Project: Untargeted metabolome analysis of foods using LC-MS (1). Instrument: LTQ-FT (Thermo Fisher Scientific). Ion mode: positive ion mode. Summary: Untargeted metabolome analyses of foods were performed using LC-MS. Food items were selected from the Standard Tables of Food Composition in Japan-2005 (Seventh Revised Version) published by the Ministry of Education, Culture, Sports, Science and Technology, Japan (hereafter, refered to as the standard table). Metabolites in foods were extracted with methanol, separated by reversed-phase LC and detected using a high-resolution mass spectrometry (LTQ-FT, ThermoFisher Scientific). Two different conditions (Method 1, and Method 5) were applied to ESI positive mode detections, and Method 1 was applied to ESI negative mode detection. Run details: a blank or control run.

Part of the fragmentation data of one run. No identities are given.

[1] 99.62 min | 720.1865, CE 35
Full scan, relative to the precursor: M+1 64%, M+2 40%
S [>25%]: [637.036 652.920]
M [5-25%]: [300.867 340.911 354.960 356.798 445.058 489.028 505.005 578.980 701.616]
W [<5%]: [267.147 310.249 371.207]

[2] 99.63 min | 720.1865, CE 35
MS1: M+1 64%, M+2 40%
S [>25%]: [636.995 637.937 652.886 654.078]
M [5-25%]: [267.096 326.948 356.068 415.376 430.957 441.485 490.173 674.818 684.762 703.309]

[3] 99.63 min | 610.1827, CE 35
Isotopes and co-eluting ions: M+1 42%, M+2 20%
S [>25%]: [355.052 356.185]
M [5-25%]: [221.120 222.126 267.040 281.316 282.280 371.246 372.021 415.018 490.472 551.731 592.450]
W [<5%]: [285.013]

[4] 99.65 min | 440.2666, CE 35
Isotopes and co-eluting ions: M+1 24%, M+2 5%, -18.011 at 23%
S [>25%]: [172.961 398.294 404.790 421.453 422.227 423.282]
M [5-25%]: [142.939 225.012 281.301 357.270 370.680 387.080 399.218 405.410]

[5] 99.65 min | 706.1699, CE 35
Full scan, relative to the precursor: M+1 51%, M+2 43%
S [>25%]: [562.442 654.917 672.349]
M [5-25%]: [253.258 283.296 299.099 335.057 403.044 489.980 507.152 634.781 663.380 666.340 689.018]

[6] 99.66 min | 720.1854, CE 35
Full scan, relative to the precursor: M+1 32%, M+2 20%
S [>25%]: [636.956 652.953]
M [5-25%]: [266.851 415.138 430.807 444.971 448.935 488.852 504.781 505.422 562.895 703.015]
W [<5%]: [355.028 701.977]

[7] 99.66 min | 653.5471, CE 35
S [>25%]: [415.064 635.600 636.905]
M [5-25%]: [383.370 401.134 461.348 475.141 548.952 599.583]
W [<5%]: [215.049 281.202 327.076 431.298 439.234]

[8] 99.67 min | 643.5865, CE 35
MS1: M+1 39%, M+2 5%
S [>25%]: [269.335 429.306 470.302 487.584 493.042 498.119 585.488 603.112 609.520 612.484 613.358 620.917 626.878 627.484]

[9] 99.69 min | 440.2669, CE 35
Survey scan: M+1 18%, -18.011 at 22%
S [>25%]: [422.281 423.192]
M [5-25%]: [157.050 183.086 217.068 253.001 277.766 281.206 353.246 365.948 380.228 386.795 404.812 425.141]

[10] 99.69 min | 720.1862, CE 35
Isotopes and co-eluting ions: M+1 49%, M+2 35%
S [>25%]: [327.145 638.216 653.072 654.012]
M [5-25%]: [249.276 356.238 357.028 416.186 431.855 445.150 490.546 505.101 506.119 637.068]

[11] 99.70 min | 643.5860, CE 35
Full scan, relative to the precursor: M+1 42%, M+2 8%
S [>25%]: [209.133 222.814 281.112 297.364 330.841 440.776 523.708 577.242 589.228 594.876 613.177 625.722 626.516 627.617]

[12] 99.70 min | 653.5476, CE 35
S [>25%]: [415.056 635.503 636.946]
M [5-25%]: [221.015 383.362 389.151 443.495 475.137 548.997 599.531]
W [<5%]: [265.326 341.076 371.382 471.433]

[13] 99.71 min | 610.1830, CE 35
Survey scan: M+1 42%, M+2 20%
S [>25%]: [355.057]
M [5-25%]: [267.069 281.213 591.641]
W [<5%]: [221.009 284.973 371.149 542.272 567.309 576.841 592.776]

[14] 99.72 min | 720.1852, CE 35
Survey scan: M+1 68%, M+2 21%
S [>25%]: [638.118 653.065 653.962]
M [5-25%]: [267.064 414.997 430.741 431.952 446.175 490.123 504.910 505.996 637.075 702.031 702.702]

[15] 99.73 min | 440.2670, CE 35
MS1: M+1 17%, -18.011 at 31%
S [>25%]: [409.422 422.233]
M [5-25%]: [151.052 207.108 273.064 297.209 357.262 365.912 383.971 387.292 396.293 402.160 405.002 423.276]

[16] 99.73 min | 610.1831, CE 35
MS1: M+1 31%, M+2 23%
S [>25%]: [355.120]
M [5-25%]: [267.080 371.042 591.601]
W [<5%]: [281.146 424.036 489.060 516.860 577.034 582.368 592.235]

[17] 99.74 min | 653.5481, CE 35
S [>25%]: [415.013 549.050 635.485 637.024]
M [5-25%]: [383.343 384.731 425.463 460.808 475.007 599.571]
W [<5%]: [247.224 323.209 401.392 429.386]

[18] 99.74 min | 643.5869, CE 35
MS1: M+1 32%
S [>25%]: [371.313 459.254 577.342 608.982 626.744 627.350]
M [5-25%]: [207.124 280.914 429.413 556.511 574.600 584.247 613.561 625.989]

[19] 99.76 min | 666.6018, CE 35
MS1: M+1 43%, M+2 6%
S [>25%]: [297.171 498.670 515.402 533.316 625.314 648.412]
M [5-25%]: [272.126 325.234 335.120 443.651 598.404 599.524 649.279 649.939]

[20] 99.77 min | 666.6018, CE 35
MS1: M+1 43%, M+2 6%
S [>25%]: [649.513]
M [5-25%]: [403.170 415.062 455.542 469.553 547.247 551.367 565.352 582.768 597.477 609.454 624.727 626.160 636.383]

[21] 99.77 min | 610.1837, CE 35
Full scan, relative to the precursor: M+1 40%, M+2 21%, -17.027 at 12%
S [>25%]: [355.116]
M [5-25%]: [267.103 281.066 327.341 370.918 591.639]
W [<5%]: [221.104 251.090 561.580 576.925]

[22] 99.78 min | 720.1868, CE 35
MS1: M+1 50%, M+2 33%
S [>25%]: [639.082 653.987 655.040]
M [5-25%]: [266.749 284.847 357.159 431.486 489.205 507.111 580.996 652.900 661.416 677.509 704.355]

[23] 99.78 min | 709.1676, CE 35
S [>25%]: [342.267 449.292 452.483 634.948 655.983 678.394 691.349]
M [5-25%]: [353.983 617.513 622.634 662.831 676.679 690.634 693.382]

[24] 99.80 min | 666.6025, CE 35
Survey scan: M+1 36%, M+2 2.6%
S [>25%]: [299.151 358.412 433.255 472.140 549.191 567.578 617.586 630.524 636.301 648.187 648.927]
M [5-25%]: [487.830 522.544 625.713]

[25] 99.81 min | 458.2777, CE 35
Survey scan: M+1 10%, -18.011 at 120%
S [>25%]: [427.131 440.247]
M [5-25%]: [154.926 163.169 177.173 186.871 204.954 254.991 381.357 409.273 414.253 415.344 439.404 441.144]

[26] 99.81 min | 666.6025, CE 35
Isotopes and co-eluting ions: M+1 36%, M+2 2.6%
S [>25%]: [441.535 602.731 620.125 621.062 649.723 650.381]
M [5-25%]: [337.210 359.169 399.214 453.727 457.316 553.826 618.306 626.046]

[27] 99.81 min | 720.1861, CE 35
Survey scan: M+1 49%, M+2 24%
S [>25%]: [638.965 653.828 654.937]
M [5-25%]: [372.374 416.412 417.323 430.757 490.326 506.810 524.977 637.985 672.675 677.890 705.484]

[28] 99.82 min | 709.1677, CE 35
S [>25%]: [267.124 493.227 576.527 622.688 635.088 655.239 673.420 678.299]
M [5-25%]: [424.381 620.499 623.369 656.027 672.803 691.539]

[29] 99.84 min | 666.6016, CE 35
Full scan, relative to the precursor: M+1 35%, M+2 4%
S [>25%]: [294.337 311.702 465.425 510.288 532.415 572.536 622.272 631.499 648.398 650.059]
M [5-25%]: [534.144 568.568 596.102 634.876]

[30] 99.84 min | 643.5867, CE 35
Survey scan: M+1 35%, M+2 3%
S [>25%]: [372.273 570.436 586.766 607.322 608.440 625.050]
M [5-25%]: [331.163 409.056 415.747 463.165 547.681 559.734 615.104 615.727]

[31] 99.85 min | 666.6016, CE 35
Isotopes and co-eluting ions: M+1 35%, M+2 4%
S [>25%]: [649.453]
M [5-25%]: [274.983 291.274 337.329 373.674 397.289 415.369 417.224 493.040 505.093 571.639 577.158 587.699 609.069]

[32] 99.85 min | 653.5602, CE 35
S [>25%]: [383.330 415.100 635.561 636.913]
M [5-25%]: [215.108 372.791 384.856 389.273 401.450 403.355 443.424 474.937 548.849 599.765]

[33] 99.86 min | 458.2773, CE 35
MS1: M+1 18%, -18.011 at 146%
S [>25%]: [427.287 439.888 441.351]
M [5-25%]: [203.985 207.112 233.056 354.995 359.347 365.001 371.227 384.061 385.880 401.188 416.246]

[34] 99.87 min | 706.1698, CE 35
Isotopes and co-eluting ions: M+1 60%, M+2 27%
S [>25%]: [653.006]
M [5-25%]: [338.305 528.807 670.519 687.468 688.371]
W [<5%]: [504.860 545.854]

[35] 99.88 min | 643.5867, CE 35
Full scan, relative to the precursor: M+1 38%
S [>25%]: [513.478 529.168 561.280 597.168 612.391 624.685 625.443]
M [5-25%]: [343.209 359.160 393.074 460.161 549.479 555.394 626.589]

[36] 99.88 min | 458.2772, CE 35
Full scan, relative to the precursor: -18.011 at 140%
S [>25%]: [187.085 206.922 279.275 347.681 388.254 391.318 402.257 411.928 423.186 427.151 440.471 441.303]
M [5-25%]: [205.020 430.665]

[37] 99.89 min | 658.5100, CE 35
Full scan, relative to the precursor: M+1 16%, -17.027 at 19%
S [>25%]: [641.475]
M [5-25%]: [265.187 315.241 459.267 605.334 623.198 640.708]
W [<5%]: [268.193 340.176 441.283 535.093 599.136 638.274 642.269]

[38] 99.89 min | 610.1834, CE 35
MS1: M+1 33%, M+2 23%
S [>25%]: [355.141 356.224]
M [5-25%]: [222.066 267.086 268.077 281.984 419.488 490.016 577.693 593.501]
W [<5%]: [281.064 530.472 533.462 576.236]

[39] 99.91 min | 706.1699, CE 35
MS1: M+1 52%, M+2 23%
S [>25%]: [504.924 543.224 620.311 652.980 670.569 687.631]
M [5-25%]: [295.271 301.243 417.392 611.362 616.818 638.719 656.685 688.497]

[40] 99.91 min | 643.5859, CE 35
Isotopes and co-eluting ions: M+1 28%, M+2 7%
S [>25%]: [246.948 529.227 551.232 564.641 587.625 589.265 615.094 625.365]
M [5-25%]: [189.218 315.151 457.388 558.464 573.506 607.150]

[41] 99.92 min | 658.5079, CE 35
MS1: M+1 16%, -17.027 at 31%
S [>25%]: [641.442]
M [5-25%]: [271.204 315.065 353.202 459.181 471.235 552.968 640.809]
W [<5%]: [219.851 369.293 572.435 612.486 622.637 623.769]

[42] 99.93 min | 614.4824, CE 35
S [>25%]: [597.413]
M [5-25%]: [359.213]
W [<5%]: [265.222 270.964 357.912 415.367 492.872 509.097 579.116 583.465]

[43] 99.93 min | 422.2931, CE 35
S [>25%]: [227.168 265.155 337.335 373.120 377.070 387.015 404.398]
M [5-25%]: [173.146 186.966 224.932 233.257 269.113 316.815 381.445]

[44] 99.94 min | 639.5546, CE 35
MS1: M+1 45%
S [>25%]: [188.039 215.241 369.241 371.109 389.392 391.350 556.466 593.377 611.623 621.513]
M [5-25%]: [189.089 410.213 427.342 467.123]

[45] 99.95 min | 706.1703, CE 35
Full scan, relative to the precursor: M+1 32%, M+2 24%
S [>25%]: [453.161 635.460 653.104 669.582 674.637 687.626]
M [5-25%]: [243.120 529.299 553.687 579.295 599.773 660.178 662.496 672.164]

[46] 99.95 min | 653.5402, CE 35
S [>25%]: [389.296 599.571 635.668 636.957]
M [5-25%]: [401.126 415.112 424.888 439.177 458.024 471.517 475.094 583.480 591.555 637.571]

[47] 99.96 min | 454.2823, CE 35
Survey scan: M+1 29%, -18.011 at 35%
S [>25%]: [353.303 436.084]
M [5-25%]: [172.924 177.100 277.338 363.935 380.139 387.237 400.847 404.710 413.104 419.199 423.385 437.395]

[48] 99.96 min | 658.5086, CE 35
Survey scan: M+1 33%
S [>25%]: [641.334]
M [5-25%]: [264.953 352.925]
W [<5%]: [221.142 270.936 315.317 319.227 459.177 577.588 615.044 617.049 627.310 639.949 642.325]

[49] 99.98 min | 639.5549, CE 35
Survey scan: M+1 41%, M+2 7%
S [>25%]: [371.293 389.140 406.948 611.628 621.621]
M [5-25%]: [299.253 369.283 372.241 387.216 463.255 554.683 563.217 603.215 622.734]

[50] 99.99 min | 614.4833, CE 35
S [>25%]: [597.412]
M [5-25%]: [415.350 596.501]
W [<5%]: [265.146 355.223 357.172 358.901 429.425 572.937]

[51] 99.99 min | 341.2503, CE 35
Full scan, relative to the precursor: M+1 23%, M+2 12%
S [>25%]: [323.306]
W [<5%]: [135.063 165.066 169.023 173.075 187.001 210.823 245.205 285.240 297.911 299.832 305.278 324.251]

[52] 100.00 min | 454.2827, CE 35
S [>25%]: [261.101 419.110 422.518 423.200 435.722 436.429]
M [5-25%]: [157.068 197.068 201.074 207.129 241.076 310.086 353.027 405.244]

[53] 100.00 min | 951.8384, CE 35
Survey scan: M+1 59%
S [>25%]: [935.897]
M [5-25%]: [321.097 406.227 409.416 422.007 431.269 445.259 682.782 697.479 701.506 803.004 930.710]
W [<5%]: [915.177 934.171]

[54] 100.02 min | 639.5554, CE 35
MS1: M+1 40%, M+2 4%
S [>25%]: [389.120 407.078 611.574 621.541]
M [5-25%]: [219.214 359.236 369.167 369.774 371.395 390.218 429.960 598.153 601.233]
W [<5%]: [355.312]

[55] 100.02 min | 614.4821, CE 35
S [>25%]: [597.443]
M [5-25%]: [415.284 578.806 596.716]
W [<5%]: [270.978 309.160 346.052 357.159 359.096 439.073 553.922 594.820]

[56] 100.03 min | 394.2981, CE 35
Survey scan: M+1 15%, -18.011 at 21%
S [>25%]: [283.330 344.938 348.115 349.909 353.206 363.303 376.359]
M [5-25%]: [175.179 191.099 194.997 223.130 233.003 340.977 359.168]

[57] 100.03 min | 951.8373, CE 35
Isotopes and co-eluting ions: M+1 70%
S [>25%]: [935.797]
M [5-25%]: [433.469 697.732 698.547 701.512 891.600 915.315]
W [<5%]: [252.922 513.103 659.426]

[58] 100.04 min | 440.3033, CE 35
S [>25%]: [422.155]
M [5-25%]: [186.933 218.949 245.117 348.167 353.434 404.327 423.360]
W [<5%]: [145.167 241.284 311.100 361.733 370.071 404.983]

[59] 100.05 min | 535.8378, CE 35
S [>25%]: [228.062 415.013 463.514 465.045 489.127 494.418 499.313 501.099 513.943 517.294]
M [5-25%]: [279.029 394.106 471.938 518.373]

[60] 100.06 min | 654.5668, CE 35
S [>25%]: [383.257 636.484 637.880]
M [5-25%]: [201.974 266.174 359.875 402.409 598.542 599.617 608.063 609.342 610.822 613.469 630.608]

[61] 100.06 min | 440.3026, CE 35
S [>25%]: [339.342 422.305 423.072]
M [5-25%]: [205.145 237.109 349.988 370.694 386.904 399.377 404.914 408.193 412.000 417.012 421.325]

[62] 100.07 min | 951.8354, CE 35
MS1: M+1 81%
S [>25%]: [761.556]
M [5-25%]: [570.800]
W [<5%]: [935.391 936.892]

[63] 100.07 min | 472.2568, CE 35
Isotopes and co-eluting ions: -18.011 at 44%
S [>25%]: [161.129 172.998 237.195 240.212 312.706 348.217 356.074 361.896 387.227 427.284 429.794 453.386 454.367 460.968]

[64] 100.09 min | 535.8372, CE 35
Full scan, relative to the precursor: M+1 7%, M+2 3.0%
S [>25%]: [453.812 475.512 489.386 494.181 494.932 517.330 518.269 519.140 527.231]
M [5-25%]: [283.349 360.184 443.989 448.963 506.564]

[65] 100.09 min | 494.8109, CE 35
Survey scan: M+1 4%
S [>25%]: [453.868]
W [<5%]: [470.890 471.523]

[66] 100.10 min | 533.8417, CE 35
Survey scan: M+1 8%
S [>25%]: [198.108 343.909 487.837 498.078 515.654]
M [5-25%]: [208.240 270.810 308.277 444.822 499.396 514.837 519.079 528.883 531.861]

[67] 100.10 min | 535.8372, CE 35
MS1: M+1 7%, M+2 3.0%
S [>25%]: [495.223 513.888 518.425]
M [5-25%]: [250.052 285.064 323.063 432.877 437.250 459.388 463.882 476.699 484.651 490.544 503.102]

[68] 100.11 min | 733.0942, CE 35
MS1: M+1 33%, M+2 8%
S [>25%]: [597.266 629.601 685.906 687.159 688.461 691.935 714.595 715.456]
M [5-25%]: [282.163 545.459 611.069 611.976 676.645 683.446]

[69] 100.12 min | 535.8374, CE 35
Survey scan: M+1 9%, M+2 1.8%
S [>25%]: [449.436 517.573]
M [5-25%]: [232.181 239.106 367.932 401.391 433.093 459.431 485.854 488.845 490.159 494.480 518.397 519.111]

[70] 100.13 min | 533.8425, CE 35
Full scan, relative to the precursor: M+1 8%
S [>25%]: [515.332 516.389]
M [5-25%]: [213.030 233.008 281.127 296.099 385.218 433.651 447.366 458.049 475.439 487.711 498.799 517.420]

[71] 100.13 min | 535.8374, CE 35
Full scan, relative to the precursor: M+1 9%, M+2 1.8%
S [>25%]: [265.791 267.156 269.128 357.297 389.342 399.158 449.405 474.543 491.284 494.972 495.822 496.740 519.382 529.256]

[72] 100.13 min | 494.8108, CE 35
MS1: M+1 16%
S [>25%]: [453.801]
M [5-25%]: [471.389 476.147 477.224]
W [<5%]: [459.233 463.197]

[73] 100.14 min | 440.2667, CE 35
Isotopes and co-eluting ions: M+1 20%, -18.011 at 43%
S [>25%]: [221.231 353.362 394.284 404.675 408.390 422.163 423.045]
M [5-25%]: [239.281 295.163 297.933 339.355 373.202 391.142 409.459]

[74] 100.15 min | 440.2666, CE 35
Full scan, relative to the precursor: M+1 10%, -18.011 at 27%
S [>25%]: [408.229 422.342]
M [5-25%]: [132.855 182.941 277.186 339.405 346.652 353.208 387.294 390.839 395.259 405.101 409.278 423.272]

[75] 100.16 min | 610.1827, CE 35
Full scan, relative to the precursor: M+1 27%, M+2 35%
S [>25%]: [355.026]
M [5-25%]: [267.026 401.036 528.270]
W [<5%]: [265.295 371.088 414.903 489.358 491.983 549.678 592.263]

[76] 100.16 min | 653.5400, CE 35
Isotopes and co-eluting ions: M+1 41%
S [>25%]: [635.660]
M [5-25%]: [341.240 383.299 425.390 439.329 443.443 471.527 599.488 611.130 612.247]
W [<5%]: [389.396 485.468 531.052 617.952]

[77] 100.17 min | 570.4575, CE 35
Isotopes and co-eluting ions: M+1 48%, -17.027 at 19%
S [>25%]: [553.402]
M [5-25%]: [371.202 552.680]
W [<5%]: [220.819 271.011 309.069 315.180 373.336 496.686 535.382]

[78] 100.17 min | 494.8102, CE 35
S [>25%]: [453.895]
M [5-25%]: [476.574 477.368]
W [<5%]: [165.828 221.061 226.192 239.171 395.186 440.762 445.398 458.358 459.517 464.464]

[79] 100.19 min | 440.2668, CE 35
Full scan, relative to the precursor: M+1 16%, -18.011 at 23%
S [>25%]: [408.216 422.402]
M [5-25%]: [133.034 287.270 357.157 373.133 391.182 394.342 404.945 409.226 421.705 423.419]
W [<5%]: [182.950 245.142]

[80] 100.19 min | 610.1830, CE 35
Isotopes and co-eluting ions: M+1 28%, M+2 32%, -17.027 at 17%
S [>25%]: [355.150]
M [5-25%]: [267.122 281.178 371.067 591.496 592.394]
W [<5%]: [251.086 284.999 414.962 576.963]

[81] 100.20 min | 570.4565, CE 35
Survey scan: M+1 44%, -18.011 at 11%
S [>25%]: [553.297]
M [5-25%]: [371.226]
W [<5%]: [465.263]

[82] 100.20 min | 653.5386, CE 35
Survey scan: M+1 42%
S [>25%]: [635.473]
M [5-25%]: [219.117 319.252 389.091 443.498 471.382 599.720 636.211]
W [<5%]: [330.766 333.219 401.342 453.364 612.342 624.825]

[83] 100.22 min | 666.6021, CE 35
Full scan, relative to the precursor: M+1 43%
S [>25%]: [209.044 630.218 631.068 648.050 649.047]
M [5-25%]: [303.278 311.013 456.303 498.324 529.407 553.505 599.669 613.401 625.577]

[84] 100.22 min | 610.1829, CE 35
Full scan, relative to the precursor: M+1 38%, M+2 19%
S [>25%]: [355.108]
M [5-25%]: [267.198 281.067 371.056 399.127 488.968 548.845 576.964 591.542 592.341 593.847]
W [<5%]: [221.115 506.883 583.148]

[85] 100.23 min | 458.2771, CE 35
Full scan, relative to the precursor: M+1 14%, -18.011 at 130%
S [>25%]: [427.456 439.309 440.143]
M [5-25%]: [163.091 207.031 349.715 363.916 367.896 370.297 389.351 408.054 409.134 412.315 441.222]

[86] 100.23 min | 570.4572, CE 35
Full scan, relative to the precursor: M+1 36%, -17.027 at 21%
S [>25%]: [553.366]
M [5-25%]: [371.270 552.559]
W [<5%]: [315.145]

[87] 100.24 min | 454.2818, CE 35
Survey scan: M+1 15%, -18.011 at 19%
S [>25%]: [277.192 363.878 401.081 404.984 408.393 422.379 423.244 435.532 436.250]
M [5-25%]: [146.974 353.212 387.029 409.011 418.138]

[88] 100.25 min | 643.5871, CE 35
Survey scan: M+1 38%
S [>25%]: [417.433 607.703 611.900 625.270 626.931]
M [5-25%]: [324.032 329.252 353.973 392.268 457.200 600.487 608.327 613.657 627.740]

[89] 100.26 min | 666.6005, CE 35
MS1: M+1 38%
S [>25%]: [631.558 648.461]
M [5-25%]: [242.102 337.307 386.225 443.465 498.417 525.870 540.480 567.361 599.345 617.774 635.516 649.684]

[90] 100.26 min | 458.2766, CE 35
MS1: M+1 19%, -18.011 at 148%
S [>25%]: [203.879 409.271 427.197 439.261 440.204 441.382]
M [5-25%]: [161.060 179.091 207.108 225.878 289.211 391.248 411.467 412.206]

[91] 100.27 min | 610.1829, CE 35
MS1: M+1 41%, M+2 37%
S [>25%]: [355.017 356.137]
M [5-25%]: [267.116 281.160 371.071 592.569]
W [<5%]: [221.129 268.139 284.960 576.696 593.426]
